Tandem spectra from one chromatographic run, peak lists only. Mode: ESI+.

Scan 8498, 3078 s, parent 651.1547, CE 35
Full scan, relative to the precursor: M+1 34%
main peaks, 10-100% at m/z 271.1016 519.1880.
other peaks, 0-10% at m/z 433.1334 565.1072.

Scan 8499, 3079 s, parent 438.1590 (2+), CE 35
main peaks, 10-100% at m/z 310.0969 363.8284 364.7574 373.7695 399.8543 400.7440 428.5429 429.3219 566.2131.
other peaks, 0-10% at m/z 308.1450 372.7845 419.1688 567.3085 746.3818.

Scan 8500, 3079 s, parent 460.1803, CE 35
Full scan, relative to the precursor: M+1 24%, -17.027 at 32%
main peaks, 10-100% at m/z 195.0758 219.0552 237.0746 261.1513 303.1493 389.0582 407.0803 425.1974 441.1668 442.7550.
other peaks, 0-10% at m/z 178.0372 191.1221 223.2184 285.2242.

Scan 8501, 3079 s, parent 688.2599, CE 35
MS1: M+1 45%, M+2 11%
main peaks, 10-100% at m/z 458.9290 493.4680 564.5192 603.2592 615.1064 623.2864 652.6385 653.2594 658.1454 660.7456 663.1784 664.0167 669.6176 670.5370.

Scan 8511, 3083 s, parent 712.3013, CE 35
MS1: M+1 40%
main peaks, 10-100% at m/z 554.3070 566.4594 637.5057 651.5487 668.2702 694.4874 695.4977.
other peaks, 0-10% at m/z 522.4331 582.4354 609.2659 650.7083 676.5270 693.5591.

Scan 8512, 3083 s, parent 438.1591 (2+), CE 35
main peaks, 10-100% at m/z 310.1164 363.8548 364.7642 373.7520 399.8860 400.7649 416.3187 428.3913 429.3026 566.1936.
other peaks, 0-10% at m/z 372.8519 419.2859 744.2737 746.3365.

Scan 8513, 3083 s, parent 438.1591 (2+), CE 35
main peaks, 10-100% at m/z 310.1158 364.8864 365.7588 373.8174 400.8799 429.3926 430.1894 566.2744.
other peaks, 0-10% at m/z 180.9558 374.7539 416.4226 567.2905 586.2969 746.3543.

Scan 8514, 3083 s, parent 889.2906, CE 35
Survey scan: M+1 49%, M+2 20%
main peaks, 10-100% at m/z 387.2133 581.1958 747.4194 751.1414 759.1760 760.3012 835.1511 840.7375 845.2955 857.3642 859.0029 862.7432 871.5087 872.4090.

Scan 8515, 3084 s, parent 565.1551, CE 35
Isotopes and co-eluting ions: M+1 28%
main peaks, 10-100% at m/z 271.0876 433.1667.

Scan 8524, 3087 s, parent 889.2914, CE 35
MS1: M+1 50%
main peaks, 10-100% at m/z 301.1496 697.3414 727.5580 742.5828 759.5073 760.4160 790.6703 827.6420 840.3754 846.1750 847.8198 856.6601 870.4147 871.3025.

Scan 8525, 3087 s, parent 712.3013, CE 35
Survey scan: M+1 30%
main peaks, 10-100% at m/z 522.2896 554.4277 566.4608 583.4386 637.3680 650.5042 651.3875 668.4011 676.4743 694.4956 695.4139.
other peaks, 0-10% at m/z 620.4853 633.2805 667.7885.

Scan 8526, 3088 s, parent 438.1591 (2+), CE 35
main peaks, 10-100% at m/z 310.0428 363.8561 364.7772 373.6336 399.9073 400.7573 416.2527 419.2817 428.6526 429.4039 566.3626.
other peaks, 0-10% at m/z 181.0105 372.8378 746.3287.

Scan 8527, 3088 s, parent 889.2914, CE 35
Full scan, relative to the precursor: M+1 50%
main peaks, 10-100% at m/z 271.1497 548.8930 724.7573 742.5684 747.4040 760.3337 814.1559 817.3228 853.8113 857.4998 858.8702 871.4359 872.5384 877.7007.

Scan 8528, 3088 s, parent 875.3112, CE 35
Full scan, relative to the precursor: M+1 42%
main peaks, 10-100% at m/z 564.3956 565.3898 566.3558 702.3233 727.2803 728.3962 745.3974 746.3582 800.3347 830.5268 831.5349 856.2361 857.4203.
other peaks, 0-10% at m/z 813.5356.

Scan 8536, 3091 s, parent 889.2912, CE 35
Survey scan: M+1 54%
main peaks, 10-100% at m/z 271.1748 313.3236 382.4095 550.1412 741.3835 747.6166 759.3527 827.5760 834.9356 839.6537 858.8401 870.1968 870.7986 871.6011.

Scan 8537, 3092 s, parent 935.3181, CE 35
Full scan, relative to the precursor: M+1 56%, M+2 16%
main peaks, 10-100% at m/z 271.0918 433.2282 709.4218 727.2756 773.3837 889.3332.
other peaks, 0-10% at m/z 313.0869 691.2371 805.9618 853.3221 871.1663 906.0042 916.4008 917.5985.

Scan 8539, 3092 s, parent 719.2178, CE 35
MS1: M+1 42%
main peaks, 10-100% at m/z 271.0417 433.1625.
other peaks, 0-10% at m/z 557.3329.

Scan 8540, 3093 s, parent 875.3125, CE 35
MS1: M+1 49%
main peaks, 10-100% at m/z 564.3502 565.3821 566.2959 599.3237 702.4024 727.5082 728.3874 745.5318 746.3365 800.4991 813.5037 830.5901 831.4327 857.3299.

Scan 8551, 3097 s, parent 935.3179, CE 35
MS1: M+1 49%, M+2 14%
main peaks, 10-100% at m/z 271.1519 313.2149 421.2348 432.9900 709.5241 727.4321 773.1647 889.3306 916.6290 917.4449.
other peaks, 0-10% at m/z 593.1954 891.4776 899.0947 907.5378.

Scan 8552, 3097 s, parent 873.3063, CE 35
main peaks, 10-100% at m/z 419.3732 565.4066 566.4135 702.4788 727.9492 728.5617 745.4537 746.4294 800.4431 813.5168 830.5480 831.3935 856.4745 857.5056.

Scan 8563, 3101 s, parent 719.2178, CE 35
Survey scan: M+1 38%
main peaks, 10-100% at m/z 271.0617 433.1974.
other peaks, 0-10% at m/z 557.2967.

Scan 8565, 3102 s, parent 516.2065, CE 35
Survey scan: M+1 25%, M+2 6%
main peaks, 10-100% at m/z 205.1130 498.3376.
other peaks, 0-10% at m/z 295.2026 336.7143 451.9797 497.4719.

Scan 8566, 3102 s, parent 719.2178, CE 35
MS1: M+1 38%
main peaks, 10-100% at m/z 271.1068 433.1035.
other peaks, 0-10% at m/z 272.1156 434.1682 557.2706.

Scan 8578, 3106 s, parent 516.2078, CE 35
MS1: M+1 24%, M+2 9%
main peaks, 10-100% at m/z 205.0535 474.2665 498.2310.
other peaks, 0-10% at m/z 336.0809 336.8385 473.2956 497.4948 506.7792.

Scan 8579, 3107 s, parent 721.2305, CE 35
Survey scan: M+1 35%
main peaks, 10-100% at m/z 271.0799 272.1810 433.1138 434.2030.
other peaks, 0-10% at m/z 559.4160.

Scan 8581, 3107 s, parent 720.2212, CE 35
main peaks, 10-100% at m/z 271.0875 272.1082 433.1195 434.2226.
other peaks, 0-10% at m/z 557.3260 558.2407.

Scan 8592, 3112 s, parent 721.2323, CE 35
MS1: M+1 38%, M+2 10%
main peaks, 10-100% at m/z 271.0958 433.1353 559.3255.

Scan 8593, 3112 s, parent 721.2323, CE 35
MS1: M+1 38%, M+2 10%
main peaks, 10-100% at m/z 271.0845 433.1298 559.2950.
other peaks, 0-10% at m/z 272.2015.

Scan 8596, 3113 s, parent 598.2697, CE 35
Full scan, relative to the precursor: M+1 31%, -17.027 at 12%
main peaks, 10-100% at m/z 231.0520 248.7978 389.0099 406.2776 406.9579 424.2309 424.8919.
other peaks, 0-10% at m/z 302.9835 370.9077 422.3128 580.4081.

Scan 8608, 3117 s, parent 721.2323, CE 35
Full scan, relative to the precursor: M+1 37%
main peaks, 10-100% at m/z 271.1096 433.1119.
other peaks, 0-10% at m/z 559.3588.

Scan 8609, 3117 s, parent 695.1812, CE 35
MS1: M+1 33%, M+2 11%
main peaks, 10-100% at m/z 315.1439 563.1439.
other peaks, 0-10% at m/z 299.1334 477.2578 519.2209 609.1979.

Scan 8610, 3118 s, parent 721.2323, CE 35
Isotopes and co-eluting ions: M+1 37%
main peaks, 10-100% at m/z 271.1069 433.1287 559.2717.
other peaks, 0-10% at m/z 272.1900 434.2285.

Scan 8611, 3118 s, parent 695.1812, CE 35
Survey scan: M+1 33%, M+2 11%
main peaks, 10-100% at m/z 315.1518 316.1546 563.1861.
other peaks, 0-10% at m/z 299.1439 477.1457 564.1889 609.2083.

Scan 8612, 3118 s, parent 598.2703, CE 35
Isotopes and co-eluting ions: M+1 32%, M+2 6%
main peaks, 10-100% at m/z 230.9367 249.0331 389.0830 406.4487 407.1044 424.7985.
other peaks, 0-10% at m/z 248.3113 303.0707 320.7868 405.8118 422.1852 424.1160 579.4264 580.3777.

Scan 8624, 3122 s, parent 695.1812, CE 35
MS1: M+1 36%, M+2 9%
main peaks, 10-100% at m/z 315.1753 563.2043.
other peaks, 0-10% at m/z 299.1268 477.1899 609.1744.

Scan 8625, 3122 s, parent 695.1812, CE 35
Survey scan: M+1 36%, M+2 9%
main peaks, 10-100% at m/z 315.1396 316.1281 563.1962 564.2627.
other peaks, 0-10% at m/z 299.0907 477.1637 609.1453.

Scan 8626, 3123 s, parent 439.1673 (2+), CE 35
main peaks, 10-100% at m/z 301.7626 323.1855 364.8544 365.7864 373.8106 374.7465 400.9138 401.7263 429.5005 430.4325.
other peaks, 0-10% at m/z 310.2260 322.3134 566.1901 568.3625.

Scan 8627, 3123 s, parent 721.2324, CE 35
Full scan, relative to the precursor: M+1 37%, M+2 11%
main peaks, 10-100% at m/z 271.0717 272.0658 433.1210 559.2814.
other peaks, 0-10% at m/z 434.1425.

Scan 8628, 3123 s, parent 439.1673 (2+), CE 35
main peaks, 10-100% at m/z 301.7537 323.3004 365.8959 374.6585 375.2948 401.6708 430.4342.
other peaks, 0-10% at m/z 365.1692.

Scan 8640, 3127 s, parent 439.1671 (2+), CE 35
main peaks, 10-100% at m/z 301.7326 323.2029 364.9216 365.7931 373.8527 374.7655 401.7963 429.4794 430.4175.
other peaks, 0-10% at m/z 300.9912 310.2469 400.8182 568.2632.

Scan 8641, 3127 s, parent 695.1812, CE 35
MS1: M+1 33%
main peaks, 10-100% at m/z 315.1874 316.1710 563.1932 564.2108.
other peaks, 0-10% at m/z 299.1251 477.1304 609.1469.

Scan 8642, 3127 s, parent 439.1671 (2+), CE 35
main peaks, 10-100% at m/z 301.6983 323.2681 365.7139 366.4154 374.8189 401.7057 430.3612.
other peaks, 0-10% at m/z 402.3546.

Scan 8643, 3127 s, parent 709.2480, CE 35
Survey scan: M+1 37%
main peaks, 10-100% at m/z 207.1632 322.2299 323.3610 340.1149 514.9777 557.2280 569.1691 579.3405 580.4988 606.8967 662.7134 665.4597 690.5184 691.3938.

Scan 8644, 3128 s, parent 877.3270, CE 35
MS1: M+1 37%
main peaks, 10-100% at m/z 567.3940 601.3481 618.7615 619.3904 729.4058 730.4771 747.5092 748.4515 858.4001 859.5745.
other peaks, 0-10% at m/z 566.2053 600.5975 712.4727 832.4836.

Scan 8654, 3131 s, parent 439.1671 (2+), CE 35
main peaks, 10-100% at m/z 301.7146 323.2456 364.8713 365.7978 373.8943 374.7130 400.8903 401.6982 429.4861 430.4452.
other peaks, 0-10% at m/z 300.8132 310.0916 322.3923 568.2546.

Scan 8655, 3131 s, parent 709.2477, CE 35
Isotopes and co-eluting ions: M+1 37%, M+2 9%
main peaks, 10-100% at m/z 322.0193 323.1485 547.2595 586.2021 595.2953 661.4560 664.4425 665.3724 666.4413 678.3935 679.5034 685.8587 690.6705 691.5297.

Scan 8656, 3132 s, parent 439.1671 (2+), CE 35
main peaks, 10-100% at m/z 301.6232 323.2440 365.8129 374.6647 375.3383 401.8163 430.0748.
other peaks, 0-10% at m/z 302.3167 430.8549 568.1869.

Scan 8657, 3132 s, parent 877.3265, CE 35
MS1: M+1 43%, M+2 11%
main peaks, 10-100% at m/z 567.3342 601.3452 618.5862 619.3795 729.4092 730.4675 747.4951 748.3744 858.3870 859.3946.
other peaks, 0-10% at m/z 566.2910 712.5418 746.4953 832.5244.

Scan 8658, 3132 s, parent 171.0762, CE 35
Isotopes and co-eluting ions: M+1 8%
main peaks, 10-100% at m/z 89.0546 125.9635 129.9332 143.0392 153.0051 154.0004.
other peaks, 0-10% at m/z 125.0899 129.0895 156.1159.

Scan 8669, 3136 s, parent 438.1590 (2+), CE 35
main peaks, 10-100% at m/z 364.8131 373.7620 400.8756 428.4335 429.3282.
other peaks, 0-10% at m/z 300.6998 310.2518 363.9187 566.2491.

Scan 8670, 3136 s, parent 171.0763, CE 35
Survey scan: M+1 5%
main peaks, 10-100% at m/z 89.0143 126.0485 129.9700 143.0180 153.0104 154.0795.
other peaks, 0-10% at m/z 72.0190 109.1190 125.0049 129.0187 155.9441.

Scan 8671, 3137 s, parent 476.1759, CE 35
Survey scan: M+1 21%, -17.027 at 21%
main peaks, 10-100% at m/z 170.1007 211.0820 319.2061 441.2130 459.2685.
other peaks, 0-10% at m/z 155.0431 179.0396 405.2020 423.1631 440.5171 458.4998.

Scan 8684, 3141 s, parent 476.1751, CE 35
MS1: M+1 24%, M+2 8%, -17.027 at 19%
main peaks, 10-100% at m/z 170.1055 211.0450 319.1866 423.0486 440.9690 459.2442.
other peaks, 0-10% at m/z 155.0404 179.1784 405.2615 458.4631.

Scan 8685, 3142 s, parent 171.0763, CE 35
main peaks, 10-100% at m/z 89.0413 126.0820 128.9228 129.9218 142.9716 153.0363 154.0383.
other peaks, 0-10% at m/z 71.9738 109.0839 110.9943 112.8933 156.0987.

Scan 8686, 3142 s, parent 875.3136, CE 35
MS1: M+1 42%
main peaks, 10-100% at m/z 437.3114 566.4297 617.3825 728.2935 745.4896 746.3965 782.3140 831.4392 839.6304 856.4794 857.4842.
other peaks, 0-10% at m/z 548.3135 565.6638 800.2368.

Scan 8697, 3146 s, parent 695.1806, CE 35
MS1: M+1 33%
main peaks, 10-100% at m/z 315.1388 563.1301.
other peaks, 0-10% at m/z 299.1047 447.2870.

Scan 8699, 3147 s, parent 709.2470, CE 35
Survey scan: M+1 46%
main peaks, 10-100% at m/z 291.1917 442.6910 547.3912 580.3226 595.3481 628.5633 643.1389 647.5399 663.9089 673.5580 678.0881 679.4290 691.1327 691.7935.

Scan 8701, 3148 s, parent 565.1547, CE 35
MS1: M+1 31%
main peaks, 10-100% at m/z 271.0625 433.2043.

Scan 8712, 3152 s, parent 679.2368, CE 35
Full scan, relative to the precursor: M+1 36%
main peaks, 10-100% at m/z 321.2565 339.1889 481.1850 489.5903 501.2355 550.4243 631.0822 634.5425 635.4365 643.2286 647.5167 660.2493 661.4052 662.4866.

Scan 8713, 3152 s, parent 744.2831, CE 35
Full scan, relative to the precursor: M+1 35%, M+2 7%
main peaks, 10-100% at m/z 417.3730 434.4295 547.3691 579.4921 581.5717 582.4528 597.3100 614.0794 615.3502 669.4529 712.2865 725.6554 726.4799.
other peaks, 0-10% at m/z 428.2437.

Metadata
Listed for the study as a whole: Petroselinum crispum, blank sample
MS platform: LTQ-FT (Thermo Fisher Scientific)
Sample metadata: treatment: cultivation shelf grown, 34S labeled; organism: Petroselinum crispum; tissue: root; cultivar: Paramount
Dataset: LC-MS analysis of parsley
